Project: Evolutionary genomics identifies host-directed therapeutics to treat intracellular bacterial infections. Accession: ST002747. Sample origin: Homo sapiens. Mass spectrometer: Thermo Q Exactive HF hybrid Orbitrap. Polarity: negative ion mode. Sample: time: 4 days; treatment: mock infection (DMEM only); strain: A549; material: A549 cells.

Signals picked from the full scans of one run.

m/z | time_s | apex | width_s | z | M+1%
1057.5552 | 86 | 4.0e5 | 2 | 1 | 62
1079.5366 | 86 | 3.4e5 | 2 | 1 | 49
678.2646 | 86 | 2.1e5 | 3 | 1 | 46
586.2324 | 86 | 1.9e5 | 3 | - | -
592.3260 | 86 | 3.6e5 | 3 | 1 | 35
606.3421 | 86 | 4.3e5 | 3 | 1 | 25
417.2106 | 87 | 2.3e5 | 9 | - | -
328.2313 | 89 | 2.1e5 | 3 | 1 | 29
504.2737 | 89 | 1.8e6 | 3 | 1 | 28
502.2945 | 89 | 5.9e5 | 5 | 1 | 30
480.3099 | 89 | 3.6e5 | 3 | 1 | 23
636.3501 | 89 | 2.1e5 | 3 | 1 | 28
622.3350 | 89 | 2.0e5 | 3 | 1 | 37
537.3316 | 89 | 4.5e5 | 3 | 1 | 29
649.3368 | 90 | 2.7e5 | 3 | 1 | 37
516.2735 | 91 | 6.9e5 | 3 | 1 | 24
526.2945 | 92 | 9.2e5 | 3 | 1 | 29
321.2105 | 92 | 7.6e5 | 4 | 1 | 20
425.2582 | 92 | 2.4e5 | 4 | 1 | 37
554.2895 | 93 | 6.2e5 | 3 | 1 | 38
376.3070 | 94 | 4.4e5 | 5 | - | -
362.2914 | 95 | 2.0e5 | 5 | 1 | 26
590.3475 | 96 | 2.3e5 | 4 | 1 | 32
251.2015 | 97 | 6.5e5 | 5 | 1 | 23
636.3502 | 97 | 5.8e5 | 3 | 1 | 30
504.2738 | 97 | 4.2e5 | 3 | 1 | 31
604.3631 | 97 | 2.7e5 | 3 | - | -
552.3105 | 97 | 2.1e5 | 3 | - | -
469.2839 | 97 | 1.9e5 | 3 | - | -
537.3315 | 98 | 1.6e6 | 3 | 1 | 31
480.3097 | 98 | 1.5e6 | 3 | 1 | 26
622.3344 | 98 | 6.2e5 | 3 | 1 | 38
557.3209 | 98 | 3.2e5 | 3 | - | -
608.3188 | 98 | 2.1e5 | 3 | - | -
530.3025 | 98 | 2.1e5 | 3 | - | -
506.3253 | 99 | 4.8e5 | 4 | 1 | 40
648.3501 | 99 | 2.7e5 | 3 | - | -
587.4064 | 99 | 2.6e5 | 3 | - | -
573.3909 | 99 | 2.5e5 | 2 | - | -
327.2541 | 99 | 2.1e5 | 6 | - | -
563.3470 | 99 | 8.0e5 | 3 | 1 | 34
662.3666 | 99 | 3.1e5 | 4 | 1 | 36
382.1817 | 99 | 4.5e5 | 6 | 1 | 21
301.7951 | 99 | 2.1e5 | 3 | - | -
329.2697 | 100 | 5.2e5 | 6 | - | -
618.3421 | 100 | 2.0e5 | 4 | - | -
485.3375 | 100 | 3.8e5 | 3 | - | -
534.2822 | 100 | 3.3e5 | 4 | - | -
681.3241 | 100 | 2.6e5 | 4 | - | -
426.1717 | 100 | 2.3e5 | 10 | - | -
632.3576 | 100 | 2.2e5 | 4 | - | -
664.4201 | 101 | 5.0e5 | 3 | 1 | 31
546.2817 | 101 | 4.1e5 | 5 | 1 | 34
492.3460 | 101 | 2.0e5 | 6 | - | -
530.2892 | 102 | 1.5e6 | 5 | 1 | 29
560.2975 | 102 | 3.4e5 | 3 | 1 | 50
301.7874 | 102 | 1.8e5 | 6 | - | -
301.2173 | 102 | 1.1e6 | 4 | 1 | 21
239.2014 | 102 | 5.6e5 | 4 | 1 | 22
582.3422 | 103 | 1.3e6 | 3 | 1 | 32
568.3263 | 103 | 9.1e5 | 3 | 1 | 35
565.3265 | 103 | 2.2e5 | 2 | - | -
489.2779 | 104 | 1.3e6 | 4 | 1 | 32
528.3100 | 105 | 5.2e5 | 3 | 1 | 29
480.2733 | 106 | 4.1e5 | 3 | 1 | 20
395.2471 | 107 | 2.2e5 | 3 | - | -
570.3912 | 107 | 7.8e5 | 3 | 1 | 34
513.3692 | 107 | 5.9e5 | 3 | 1 | 26
586.4001 | 107 | 3.6e5 | 4 | - | -
655.3946 | 107 | 3.5e5 | 3 | 1 | 34
669.4099 | 107 | 3.4e5 | 3 | 1 | 35
590.3813 | 107 | 1.9e5 | 3 | 1 | 33
339.2903 | 108 | 4.2e5 | 4 | 1 | 17
506.3252 | 108 | 2.6e5 | 6 | - | -
581.3661 | 108 | 7.0e5 | 6 | - | -
567.3501 | 109 | 5.9e5 | 6 | 1 | 21
563.3458 | 109 | 2.6e5 | 6 | 1 | 24
632.3577 | 109 | 4.8e5 | 3 | - | -
301.7953 | 109 | 1.9e5 | 5 | - | -
580.3060 | 110 | 4.9e5 | 3 | 1 | 38
618.3422 | 110 | 3.3e5 | 3 | 1 | 48
484.3316 | 110 | 2.9e5 | 3 | - | -
301.7901 | 110 | 2.5e5 | 3 | - | -
560.2978 | 111 | 3.7e5 | 3 | 1 | 44
309.2048 | 111 | 3.5e5 | 3 | - | -
473.2830 | 111 | 2.5e5 | 3 | - | -
293.1759 | 111 | 1.5e6 | 14 | 1 | 20
221.1543 | 111 | 2.4e5 | 4 | - | -
620.3554 | 111 | 1.9e5 | 4 | - | -
309.1730 | 111 | 1.9e5 | 8 | - | -
358.1512 | 112 | 2.2e5 | 4 | - | -
298.1299 | 112 | 2.1e5 | 3 | - | -
606.3789 | 112 | 2.0e5 | 2 | - | -
344.1353 | 112 | 1.9e5 | 3 | - | -
464.3145 | 112 | 4.5e5 | 3 | 1 | 33
521.3364 | 112 | 3.5e5 | 3 | - | -
606.3398 | 112 | 2.7e5 | 3 | - | -
292.1920 | 112 | 2.0e5 | 3 | - | -
598.2771 | 112 | 2.6e5 | 4 | 1 | 34
505.3757 | 112 | 1.9e5 | 5 | - | -
301.7865 | 112 | 1.8e5 | 5 | - | -
612.2925 | 113 | 5.5e5 | 3 | 1 | 33
578.3474 | 113 | 2.3e5 | 5 | - | -
697.3578 | 113 | 3.0e5 | 8 | - | -
591.3427 | 114 | 3.2e5 | 3 | - | -
534.3212 | 114 | 2.2e5 | 3 | - | -
325.2748 | 115 | 6.4e5 | 5 | 1 | 24
355.2855 | 115 | 4.3e5 | 9 | - | -
622.3710 | 115 | 2.6e5 | 4 | - | -
236.1051 | 115 | 2.4e5 | 8 | - | -
518.2869 | 115 | 1.7e6 | 4 | 1 | 24
504.2713 | 115 | 9.3e5 | 3 | 1 | 23
523.3521 | 115 | 8.7e5 | 3 | 1 | 22
466.3303 | 115 | 7.8e5 | 3 | 1 | 24
521.2613 | 115 | 5.8e5 | 3 | - | -
416.2843 | 115 | 5.2e5 | 3 | 1 | 29
600.2905 | 115 | 4.1e5 | 4 | - | -
586.2748 | 115 | 3.6e5 | 4 | 1 | 26
873.5764 | 115 | 3.4e5 | 3 | - | -
895.5574 | 115 | 3.2e5 | 2 | - | -
917.6390 | 115 | 3.1e5 | 3 | - | -
543.3424 | 115 | 2.0e5 | 4 | - | -
690.3610 | 115 | 2.0e5 | 4 | - | -
801.9852 | 116 | 1.5e6 | 4 | 1 | 21
784.9952 | 116 | 8.7e5 | 4 | 1 | 16
494.2423 | 116 | 2.0e5 | 4 | - | -
301.7940 | 116 | 2.7e5 | 5 | - | -
516.3233 | 116 | 1.9e5 | 3 | - | -
365.2365 | 116 | 1.9e5 | 4 | - | -
799.0107 | 117 | 9.1e5 | 4 | 1 | 26
781.9955 | 117 | 3.5e5 | 3 | - | -
592.3631 | 117 | 3.4e5 | 4 | 1 | 39
588.2926 | 118 | 6.2e5 | 4 | 1 | 28
522.3207 | 118 | 6.0e5 | 3 | 1 | 36
574.2766 | 118 | 3.1e5 | 3 | 1 | 41
479.2826 | 118 | 1.9e5 | 3 | - | -
283.2433 | 119 | 4.7e5 | 3 | 1 | 25
504.3102 | 119 | 2.3e5 | 3 | - | -
520.3041 | 119 | 2.6e5 | 7 | - | -
409.2352 | 119 | 3.1e5 | 3 | 1 | 31
556.3050 | 120 | 1.4e6 | 3 | 1 | 31
267.2330 | 120 | 2.4e5 | 7 | - | -
550.3521 | 122 | 3.5e5 | 4 | 1 | 29
564.3677 | 122 | 4.2e5 | 4 | 1 | 30
536.3363 | 123 | 8.5e5 | 3 | 1 | 33
489.2782 | 124 | 1.9e5 | 3 | 1 | 35
354.3014 | 124 | 2.8e5 | 3 | 1 | 25
387.2756 | 125 | 5.6e5 | 4 | 1 | 29
466.2936 | 125 | 2.7e5 | 3 | 1 | 31
373.2598 | 126 | 2.2e5 | 4 | - | -
552.3679 | 126 | 9.0e5 | 4 | 1 | 32
566.3834 | 126 | 1.1e6 | 4 | 1 | 30
530.2873 | 126 | 1.9e5 | 4 | - | -
544.3029 | 127 | 3.7e5 | 7 | 1 | 37
620.3575 | 127 | 1.9e5 | 3 | - | -
634.3730 | 127 | 2.9e5 | 5 | - | -
433.3328 | 128 | 1.9e5 | 4 | - | -
461.2913 | 129 | 3.3e5 | 3 | - | -
464.3153 | 130 | 3.2e5 | 4 | 1 | 32
529.2812 | 130 | 2.7e5 | 3 | - | -
543.2970 | 130 | 4.3e5 | 3 | - | -
534.3208 | 131 | 4.7e5 | 5 | - | -
241.2171 | 132 | 7.7e5 | 7 | - | -
385.2362 | 132 | 5.3e5 | 3 | 1 | 30
371.2204 | 133 | 2.6e5 | 3 | - | -
635.5090 | 133 | 2.0e5 | 3 | - | -
532.3048 | 134 | 4.5e5 | 7 | 1 | 30
592.3628 | 135 | 2.5e5 | 3 | 1 | 34
450.2992 | 135 | 4.1e5 | 5 | - | -
428.3381 | 135 | 1.9e5 | 5 | - | -
437.2911 | 136 | 1.0e6 | 3 | 1 | 30
413.2466 | 136 | 3.8e5 | 3 | 1 | 30
423.2756 | 137 | 5.1e5 | 3 | 1 | 33
523.3241 | 137 | 2.5e5 | 4 | 1 | 35
556.3051 | 137 | 2.4e5 | 3 | 1 | 30
582.3785 | 138 | 2.1e5 | 3 | 1 | 35
349.2419 | 138 | 3.9e5 | 3 | 1 | 21
530.3258 | 138 | 6.2e5 | 3 | 1 | 29
616.3630 | 138 | 1.9e5 | 3 | 1 | 48
291.2332 | 142 | 7.9e5 | 3 | 1 | 25
494.3620 | 142 | 2.8e5 | 2 | 1 | 22
480.3462 | 142 | 2.0e5 | 3 | - | -
413.2909 | 142 | 2.0e5 | 5 | 1 | 30
450.2993 | 143 | 5.7e5 | 4 | 1 | 28
562.3520 | 146 | 2.5e5 | 3 | 1 | 35
558.3341 | 149 | 2.1e5 | 3 | 1 | 25
585.3529 | 150 | 2.6e5 | 3 | - | -
434.2583 | 150 | 2.2e5 | 4 | - | -
565.3631 | 150 | 9.4e5 | 3 | 1 | 32
508.3408 | 150 | 6.5e5 | 3 | 1 | 31
664.3821 | 150 | 5.0e5 | 3 | 1 | 36
650.3665 | 150 | 4.7e5 | 3 | 1 | 32
301.7877 | 152 | 2.2e5 | 3 | - | -
506.3253 | 152 | 2.3e5 | 3 | - | -
562.3133 | 153 | 1.5e6 | 4 | 1 | 31
548.2977 | 153 | 7.6e5 | 3 | 1 | 26
630.3017 | 153 | 2.7e5 | 3 | 1 | 41
538.2686 | 153 | 2.4e5 | 3 | - | -
961.6288 | 153 | 2.1e5 | 3 | 1 | 60
565.2879 | 154 | 4.0e5 | 3 | 1 | 24
463.2891 | 154 | 1.2e6 | 3 | 1 | 30
267.2331 | 154 | 1.1e6 | 6 | 1 | 19
644.3174 | 154 | 4.6e5 | 4 | 1 | 25
413.2910 | 154 | 3.4e5 | 3 | 1 | 30
558.3206 | 155 | 1.5e6 | 3 | 1 | 30
433.3326 | 155 | 4.3e5 | 4 | 1 | 28
423.2787 | 157 | 5.0e5 | 4 | 1 | 24
418.3000 | 158 | 2.3e5 | 3 | 1 | 30
594.3789 | 159 | 2.7e5 | 4 | 1 | 38
327.2906 | 159 | 3.7e5 | 3 | 1 | 25
608.3946 | 159 | 3.0e5 | 4 | 1 | 36
439.3068 | 162 | 4.6e5 | 4 | 1 | 31
317.2487 | 162 | 3.0e5 | 3 | 1 | 26
425.2913 | 162 | 2.3e5 | 4 | 1 | 36
527.3430 | 162 | 2.4e5 | 4 | 1 | 39
545.3539 | 162 | 5.4e5 | 4 | 1 | 35
600.3681 | 167 | 3.3e5 | 3 | 1 | 30
389.2912 | 168 | 1.7e6 | 4 | 1 | 20
552.3679 | 168 | 1.6e6 | 3 | 1 | 33
375.2753 | 168 | 6.2e5 | 4 | 1 | 23
365.2464 | 168 | 5.5e5 | 3 | 1 | 16
492.3459 | 168 | 3.6e5 | 2 | - | -
648.3868 | 168 | 2.0e5 | 3 | - | -
506.3255 | 169 | 4.1e5 | 3 | - | -
372.2758 | 169 | 2.1e5 | 2 | - | -
381.3377 | 169 | 6.0e5 | 3 | - | -
549.3680 | 169 | 2.6e5 | 3 | - | -
534.3208 | 170 | 4.9e5 | 3 | - | -
405.2235 | 170 | 4.7e5 | 3 | - | -
698.2881 | 170 | 4.1e5 | 3 | - | -
413.2221 | 170 | 3.8e5 | 4 | - | -
491.3595 | 170 | 3.5e5 | 5 | - | -
292.1921 | 170 | 3.0e5 | 3 | - | -
352.2129 | 170 | 2.4e5 | 5 | - | -
495.2256 | 170 | 2.2e5 | 4 | - | -
511.4733 | 170 | 1.4e6 | 2 | 1 | 30
695.3129 | 170 | 1.1e6 | 3 | 1 | 39
587.5084 | 170 | 1.0e6 | 4 | 1 | 33
681.2972 | 170 | 8.7e5 | 3 | - | -
444.3156 | 170 | 5.8e5 | 4 | - | -
323.2203 | 170 | 5.5e5 | 3 | - | -
615.4589 | 170 | 4.4e5 | 3 | - | -
533.4557 | 170 | 4.2e5 | 2 | - | -
298.1299 | 170 | 2.5e5 | 6 | - | -
419.3198 | 170 | 2.4e5 | 5 | - | -
355.1582 | 170 | 2.1e5 | 3 | - | -
440.2844 | 170 | 2.0e5 | 2 | - | -
419.2393 | 170 | 7.2e5 | 4 | - | -
449.3126 | 170 | 6.4e5 | 3 | - | -
578.3471 | 170 | 5.8e5 | 5 | - | -
351.2209 | 170 | 4.4e5 | 3 | - | -
358.1513 | 170 | 4.2e5 | 4 | - | -
501.2425 | 170 | 3.3e5 | 3 | - | -
221.1542 | 170 | 3.1e5 | 5 | - | -
301.2385 | 170 | 2.6e5 | 2 | - | -
532.3416 | 171 | 2.6e5 | 3 | - | -
393.2950 | 171 | 2.5e5 | 6 | - | -
373.2360 | 171 | 6.5e5 | 3 | - | -
294.1791 | 171 | 5.9e5 | 4 | - | -
490.2994 | 171 | 5.4e5 | 3 | - | -
401.2363 | 171 | 4.1e5 | 3 | - | -
236.1052 | 171 | 3.7e5 | 5 | - | -
301.7944 | 171 | 3.4e5 | 6 | - | -
506.3776 | 171 | 3.1e5 | 5 | - | -
433.3354 | 171 | 3.1e5 | 4 | - | -
469.2539 | 171 | 2.8e5 | 3 | - | -
299.2588 | 171 | 2.5e5 | 3 | - | -
481.3320 | 171 | 2.2e5 | 6 | - | -
637.5251 | 172 | 9.3e5 | 3 | 1 | 53
301.7905 | 172 | 7.1e5 | 5 | - | -
635.5267 | 172 | 6.2e5 | 2 | - | -
271.2279 | 172 | 2.7e5 | 6 | - | -
390.2259 | 172 | 2.5e5 | 3 | - | -
422.2916 | 172 | 1.0e6 | 3 | - | -
685.5415 | 172 | 6.3e5 | 2 | - | -
442.2809 | 172 | 3.9e5 | 3 | - | -
928.0903 | 172 | 3.6e5 | 2 | - | -
636.3884 | 172 | 2.8e5 | 3 | - | -
554.3833 | 173 | 1.6e6 | 3 | 1 | 30
551.3841 | 173 | 3.1e5 | 2 | - | -
522.2738 | 173 | 2.8e5 | 3 | - | -
494.3617 | 173 | 2.2e5 | 3 | - | -
532.3023 | 173 | 8.1e5 | 3 | 1 | 29
546.3183 | 173 | 1.7e6 | 3 | 1 | 27
951.6200 | 173 | 2.0e5 | 3 | - | -
463.2894 | 174 | 5.8e5 | 3 | - | -
549.2929 | 174 | 4.7e5 | 3 | - | -
628.3219 | 174 | 4.2e5 | 4 | - | -
337.2749 | 174 | 3.4e5 | 2 | - | -
428.3250 | 174 | 3.2e5 | 3 | - | -
293.2487 | 175 | 5.8e5 | 4 | 1 | 22
427.3217 | 175 | 1.0e6 | 3 | - | -
612.3679 | 176 | 2.2e5 | 2 | - | -
470.3310 | 176 | 2.1e5 | 3 | - | -
466.3307 | 177 | 1.4e6 | 3 | 1 | 31
484.3060 | 177 | 5.9e5 | 3 | 1 | 23
548.3357 | 177 | 2.8e5 | 3 | 1 | 33
391.2635 | 178 | 1.7e6 | 3 | 1 | 26
398.2912 | 178 | 5.8e5 | 3 | 1 | 29
564.3676 | 178 | 2.7e5 | 2 | - | -
637.5427 | 179 | 1.9e5 | 3 | - | -
562.2082 | 180 | 2.2e5 | 2 | - | -
293.2486 | 180 | 1.5e6 | 3 | 1 | 27
490.3308 | 180 | 4.9e5 | 4 | - | -
366.2261 | 180 | 2.4e5 | 4 | - | -
327.2541 | 180 | 2.3e5 | 4 | - | -
473.2826 | 180 | 2.1e5 | 2 | - | -
349.2359 | 181 | 9.2e5 | 4 | 1 | 21
375.2753 | 181 | 2.4e5 | 12 | - | -
685.5644 | 181 | 1.9e5 | 3 | - | -
394.2629 | 181 | 1.7e6 | 17 | - | -
613.5240 | 181 | 1.6e6 | 3 | 1 | 43
563.5050 | 181 | 1.0e6 | 3 | 1 | 52
445.2547 | 181 | 9.7e5 | 3 | 1 | 35
585.4870 | 181 | 5.4e5 | 2 | - | -
667.4906 | 181 | 3.6e5 | 3 | 1 | 66
369.3009 | 181 | 3.2e5 | 3 | - | -
513.2421 | 181 | 2.9e5 | 5 | - | -
439.2378 | 181 | 2.9e5 | 5 | - | -
469.2659 | 181 | 2.1e5 | 11 | - | -
521.2411 | 181 | 2.0e5 | 4 | - | -
287.9945 | 181 | 1.9e5 | 4 | - | -
431.2390 | 182 | 6.1e5 | 3 | - | -
527.2582 | 182 | 3.7e5 | 4 | - | -
942.1056 | 182 | 2.6e5 | 2 | - | -
367.2440 | 182 | 1.3e6 | 19 | 1 | 20
377.2365 | 182 | 5.1e5 | 4 | - | -
422.3506 | 182 | 5.1e5 | 2 | - | -
301.7888 | 182 | 3.3e5 | 5 | - | -
606.3783 | 182 | 3.0e5 | 3 | - | -
285.2707 | 182 | 2.3e5 | 3 | - | -
437.2910 | 182 | 2.2e5 | 8 | - | -
580.3874 | 182 | 2.1e5 | 2 | - | -
675.3908 | 182 | 2.3e5 | 7 | - | -
560.3359 | 183 | 4.5e5 | 2 | - | -
508.3497 | 183 | 4.4e5 | 8 | 1 | 46
250.1448 | 183 | 2.5e5 | 36 | - | -
562.3521 | 184 | 4.0e5 | 4 | 1 | 32
453.3226 | 184 | 4.0e5 | 2 | - | -
472.2404 | 184 | 2.1e5 | 6 | - | -
633.3436 | 185 | 2.4e5 | 6 | - | -
223.0279 | 185 | 2.2e5 | 2 | - | -
650.3564 | 185 | 6.4e5 | 4 | - | -
615.2957 | 185 | 5.1e5 | 4 | - | -
799.5825 | 185 | 3.0e5 | 2 | - | -
295.2276 | 185 | 2.4e5 | 3 | - | -
797.5806 | 186 | 1.1e6 | 4 | - | -
242.1758 | 186 | 1.0e6 | 2 | - | -
301.7946 | 186 | 9.2e5 | 3 | - | -
1441.8879 | 186 | 2.9e5 | 2 | - | -
989.6708 | 186 | 1.4e6 | 3 | 1 | 79
496.1031 | 186 | 7.3e5 | 2 | - | -
1018.7219 | 186 | 4.7e5 | 2 | - | -
241.2171 | 186 | 3.9e5 | 3 | - | -
1035.6031 | 186 | 3.7e5 | 3 | 1 | 80
358.1512 | 186 | 3.3e5 | 4 | - | -
653.5374 | 186 | 3.1e5 | 6 | - | -
441.3221 | 187 | 1.3e6 | 3 | 1 | 39
798.5830 | 187 | 9.6e5 | 3 | - | -
427.3062 | 187 | 7.9e5 | 2 | - | -
344.1355 | 187 | 2.6e5 | 4 | - | -
280.2363 | 187 | 2.5e5 | 7 | - | -
549.3374 | 187 | 6.0e5 | 3 | - | -
449.3488 | 187 | 4.7e5 | 2 | - | -
383.3167 | 187 | 3.9e5 | 2 | - | -
233.1544 | 187 | 3.5e5 | 4 | - | -
679.5525 | 187 | 2.1e5 | 11 | - | -
550.2830 | 188 | 1.5e6 | 3 | 1 | 35
523.2632 | 188 | 6.0e5 | 4 | - | -
629.3114 | 188 | 5.2e5 | 5 | - | -
639.2706 | 188 | 3.4e5 | 4 | - | -
462.2902 | 188 | 8.1e5 | 2 | - | -
462.3266 | 189 | 2.7e5 | 2 | - | -
956.1221 | 190 | 4.4e5 | 2 | - | -
448.3106 | 190 | 1.8e5 | 2 | - | -
639.5427 | 191 | 3.6e5 | 2 | 1 | 39
640.3994 | 191 | 3.3e5 | 2 | 1 | 37
690.1835 | 191 | 8.7e5 | 2 | 1 | 33
417.2774 | 191 | 2.2e5 | 3 | 1 | 37
524.3234 | 192 | 2.8e5 | 2 | - | -
512.2865 | 192 | 2.5e5 | 2 | - | -
405.2661 | 192 | 2.7e5 | 2 | - | -
644.3941 | 192 | 2.3e5 | 2 | 1 | 40
590.3834 | 192 | 2.1e5 | 2 | - | -
467.3205 | 192 | 1.3e6 | 3 | 1 | 26
634.2970 | 192 | 9.8e5 | 2 | 1 | 28
522.3928 | 192 | 1.9e5 | 2 | - | -
544.3864 | 193 | 2.5e5 | 3 | 1 | 38
386.3278 | 193 | 2.3e5 | 3 | - | -
580.3629 | 193 | 5.0e5 | 3 | 1 | 33
351.2518 | 193 | 2.1e5 | 3 | - | -
451.3099 | 194 | 1.0e6 | 2 | 1 | 28
478.3305 | 194 | 6.3e5 | 3 | 1 | 22
389.2679 | 194 | 3.6e5 | 6 | - | -
479.3747 | 195 | 1.8e5 | 2 | - | -
446.3312 | 195 | 1.5e6 | 2 | 1 | 27
636.4254 | 195 | 4.9e5 | 2 | 1 | 32
610.4097 | 195 | 4.5e5 | 2 | 1 | 42
596.3946 | 195 | 3.3e5 | 2 | - | -
622.4100 | 195 | 2.9e5 | 3 | 1 | 43
